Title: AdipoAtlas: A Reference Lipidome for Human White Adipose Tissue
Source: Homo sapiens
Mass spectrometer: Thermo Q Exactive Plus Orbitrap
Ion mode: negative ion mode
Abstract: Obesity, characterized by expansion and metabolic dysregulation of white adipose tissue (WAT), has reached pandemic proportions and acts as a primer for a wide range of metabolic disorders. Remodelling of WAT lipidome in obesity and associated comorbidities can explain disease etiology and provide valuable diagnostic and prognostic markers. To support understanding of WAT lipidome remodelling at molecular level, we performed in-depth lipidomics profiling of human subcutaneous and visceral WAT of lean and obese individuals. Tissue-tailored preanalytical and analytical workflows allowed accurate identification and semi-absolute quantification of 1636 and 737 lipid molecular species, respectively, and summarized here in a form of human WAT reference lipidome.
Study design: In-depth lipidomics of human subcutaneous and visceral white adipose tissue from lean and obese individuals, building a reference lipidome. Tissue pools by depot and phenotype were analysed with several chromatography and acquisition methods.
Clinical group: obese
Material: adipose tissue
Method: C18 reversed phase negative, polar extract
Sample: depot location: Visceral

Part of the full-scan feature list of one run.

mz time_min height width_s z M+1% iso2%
788.484 16.42 4.4e4 12 - - -
763.511 16.43 8.7e4 10 - - -
912.519 16.44 1.2e5 16 - - -
785.552 16.45 4.9e4 15 - - -
160.976 16.46 5.0e4 9 - - -
844.531 16.47 4.5e5 15 1 48 -
913.522 16.47 5.7e4 13 1 28 -
720.497 16.49 6.5e5 12 1 49 11
746.512 16.49 2.5e5 13 - - -
773.581 16.50 5.5e5 13 1 45 14
226.966 16.50 6.2e4 2 - - -
766.515 16.50 6.0e4 12 - - -
556.494 16.50 7.2e4 10 1 38 -
784.549 16.51 9.8e4 13 - - -
810.565 16.51 7.2e4 16 1 51 -
139.007 16.52 1.9e5 27 - - -
105.017 16.55 5.3e4 18 - - -
132.868 16.56 1.2e6 3 - - -
953.536 16.57 1.0e5 9 1 51 19
894.547 16.58 5.0e5 11 1 50 -
744.562 16.58 2.9e5 9 1 46 11
829.569 16.58 1.8e5 9 - - -
920.562 16.58 1.4e5 10 1 44 -
962.534 16.58 1.1e5 10 1 58 -
766.538 16.58 7.3e4 7 1 50 -
816.531 16.58 6.5e4 9 1 35 -
741.527 16.58 6.3e4 14 - - -
226.966 16.58 6.2e4 8 1 17 -
108.935 16.59 1.4e5 12 - - -
135.010 16.61 4.9e4 27 - - -
794.533 16.62 3.1e5 12 1 46 13
740.523 16.62 1.3e5 12 - - -
888.558 16.62 6.6e4 9 - - -
855.584 16.62 5.5e4 9 1 20 -
893.586 16.62 4.1e4 12 1 53 -
132.868 16.65 9.8e5 9 - - -
206.972 16.65 2.2e5 3 - - -
590.491 16.69 2.5e5 11 1 45 30
668.508 16.69 2.1e5 11 - - -
555.517 16.69 1.2e5 10 1 18 -
644.546 16.69 8.1e4 10 1 50 -
747.517 16.71 2.0e5 23 1 42 -
820.549 16.71 1.5e5 12 1 59 19
165.040 16.71 7.0e4 7 - - -
722.513 16.71 6.9e4 11 - - -
239.059 16.71 6.6e4 10 - - -
715.511 16.71 6.5e4 8 - - -
617.510 16.71 5.7e4 11 1 44 -
738.507 16.72 5.7e5 11 - - -
805.569 16.72 3.9e5 16 - - -
554.513 16.72 3.3e5 11 - - -
688.491 16.72 1.4e5 12 1 43 11
792.531 16.72 1.1e5 20 - - -
696.496 16.72 1.1e5 12 1 49 -
761.581 16.72 8.3e4 11 - - -
878.591 16.72 7.1e4 10 1 55 28
669.511 16.72 7.0e4 11 1 27 -
861.548 16.72 5.6e4 9 1 48 -
313.078 16.72 5.3e4 8 - - -
580.511 16.72 5.1e4 11 1 47 -
200.642 16.72 4.3e4 15 - - -
768.549 16.73 4.6e4 3 1 34 -
568.494 16.75 5.3e5 11 - - -
739.511 16.75 2.6e5 11 - - -
765.526 16.75 1.4e5 13 1 23 -
742.537 16.75 1.2e5 11 - - -
806.572 16.75 6.6e4 16 1 29 -
112.985 16.75 8.9e5 2 - - -
184.007 16.77 1.6e5 9 - - -
835.568 16.77 5.9e4 12 - - -
764.523 16.78 3.1e5 13 - - -
569.497 16.78 1.8e5 11 - - -
112.985 16.79 9.9e5 3 - - -
743.541 16.79 4.4e4 8 - - -
740.512 16.79 4.1e4 8 - - -
830.582 16.81 4.4e5 16 - - -
570.501 16.82 4.2e4 10 - - -
139.007 16.82 1.7e5 2 - - -
751.587 16.83 1.4e5 13 1 16 -
834.565 16.83 1.0e5 13 - - -
108.935 16.84 1.3e5 10 - - -
831.584 16.84 8.8e4 15 - - -
139.007 16.85 1.9e5 5 - - -
802.599 16.85 8.5e4 9 - - -
749.581 16.86 1.1e6 15 1 40 -
870.547 16.86 1.0e6 20 1 52 13
938.534 16.86 2.1e5 22 - - -
184.007 16.86 1.9e5 32 - - -
932.518 16.86 8.7e4 18 1 45 -
817.568 16.86 8.1e4 15 1 45 17
793.535 16.86 6.1e4 18 - - -
819.549 16.87 4.1e4 19 - - -
226.966 16.88 6.8e4 4 - - -
860.517 16.89 4.6e4 14 - - -
770.533 16.91 1.7e5 12 1 46 -
939.538 16.92 1.2e5 21 - - -
1006.521 16.92 6.3e4 11 1 53 -
594.510 16.92 4.3e4 11 - - -
204.124 16.94 5.3e4 13 - - -
206.972 16.95 2.8e5 30 - - -
226.966 16.95 1.1e5 4 - - -
598.505 16.95 6.5e4 11 - - -
940.540 16.95 4.2e4 12 - - -
796.549 16.95 6.0e4 11 1 48 -
160.976 16.97 6.2e4 20 - - -
758.533 16.97 5.9e4 13 - - -
226.966 16.99 1.2e5 5 - - -
808.511 16.99 4.8e4 9 1 44 -
135.010 16.99 4.8e4 35 - - -
714.507 17.00 7.1e5 10 1 43 10
740.523 17.00 4.4e5 10 1 44 13
108.935 17.00 1.3e5 15 - - -
748.518 17.00 1.0e5 11 1 19 -
146.961 17.00 9.5e4 33 - - -
782.494 17.00 7.8e4 9 1 45 13
601.448 17.00 4.3e4 11 1 39 -
134.865 17.01 6.6e5 17 - - -
115.920 17.01 1.2e5 20 - - -
814.499 17.01 7.5e4 10 1 53 19
746.512 17.05 8.9e5 11 1 48 -
761.581 17.05 2.9e5 11 1 49 12
772.528 17.05 2.6e5 10 1 69 23
627.464 17.05 1.2e5 15 - - -
737.581 17.05 4.2e4 4 - - -
808.549 17.06 9.2e4 13 1 53 -
786.528 17.09 6.2e4 17 - - -
887.565 17.09 5.6e4 12 1 70 -
865.591 17.10 5.2e5 17 1 49 13
796.597 17.10 3.7e5 16 - - -
764.544 17.10 3.2e5 16 1 37 8
933.578 17.10 1.6e5 17 1 51 -
734.533 17.10 1.2e5 14 1 41 11
927.561 17.10 4.5e4 16 - - -
628.467 17.10 4.1e4 16 - - -
226.966 17.12 8.7e4 2 - - -
566.515 17.17 2.5e5 10 1 39 -
838.586 17.17 5.6e4 11 - - -
160.976 17.17 5.1e4 3 - - -
836.580 17.20 4.1e5 17 1 57 -
790.560 17.20 3.8e5 15 1 46 10
760.549 17.20 3.5e5 17 1 48 -
854.591 17.20 2.3e5 18 - - -
896.563 17.20 2.3e5 38 1 50 -
654.483 17.20 5.7e4 14 - - -
1001.565 17.20 4.2e4 19 - - -
879.555 17.21 9.3e4 14 - - -
946.539 17.21 6.3e4 13 - - -
108.935 17.23 1.4e5 20 - - -
180.973 17.25 1.6e5 30 - - -
157.011 17.25 8.5e4 33 - - -
226.966 17.26 1.4e5 11 - - -
653.480 17.26 1.3e5 15 - - -
964.550 17.26 7.6e4 31 1 50 18
160.976 17.26 5.7e4 5 - - -
878.552 17.27 1.9e5 13 - - -
115.920 17.27 1.4e5 13 - - -
788.544 17.27 8.0e4 10 1 39 -
592.531 17.27 4.9e4 11 - - -
904.568 17.27 4.4e4 12 1 56 -
709.551 17.27 2.2e5 9 - - -
814.560 17.27 4.2e4 10 - - -
129.975 17.28 4.3e4 14 - - -
840.575 17.29 6.2e4 13 1 56 -
710.555 17.30 9.2e4 10 1 23 -
784.549 17.30 7.8e4 15 1 54 -
160.976 17.30 5.9e4 11 - - -
766.539 17.30 5.4e4 11 - - -
764.523 17.31 1.8e5 11 1 47 -
115.920 17.32 1.7e5 4 - - -
226.966 17.34 9.4e4 4 - - -
790.500 17.35 8.2e5 12 - - -
672.497 17.35 5.3e5 10 1 40 10
858.487 17.35 2.1e5 13 1 45 -
838.560 17.35 1.7e5 10 1 48 -
926.475 17.35 8.3e4 11 - - -
920.458 17.35 5.1e4 9 1 39 -
263.877 17.35 4.9e4 41 - - -
740.485 17.35 4.8e4 11 - - -
792.506 17.36 1.0e5 11 - - -
884.503 17.36 8.9e4 15 - - -
690.507 17.36 7.6e4 17 - - -
852.470 17.36 6.3e4 11 1 49 -
780.471 17.36 4.5e4 13 - - -
139.007 17.37 1.9e5 27 - - -
100.933 17.39 1.3e5 11 - - -
134.865 17.41 8.8e5 21 - - -
791.503 17.41 3.9e5 12 - - -
816.515 17.41 3.6e5 13 1 49 14
115.920 17.41 2.1e5 13 - - -
1260.023 17.41 1.2e5 6 1 68 29
775.547 17.41 1.1e5 15 1 32 -
736.549 17.41 4.1e4 17 - - -
614.536 17.41 4.1e4 8 1 37 -
838.596 17.42 4.1e5 14 1 52 15
158.975 17.42 2.5e5 29 - - -
679.495 17.42 7.6e4 12 - - -
885.506 17.42 5.0e4 13 - - -
100.933 17.43 1.3e5 17 - - -
226.966 17.43 7.8e4 4 - - -
139.007 17.45 2.2e5 10 - - -
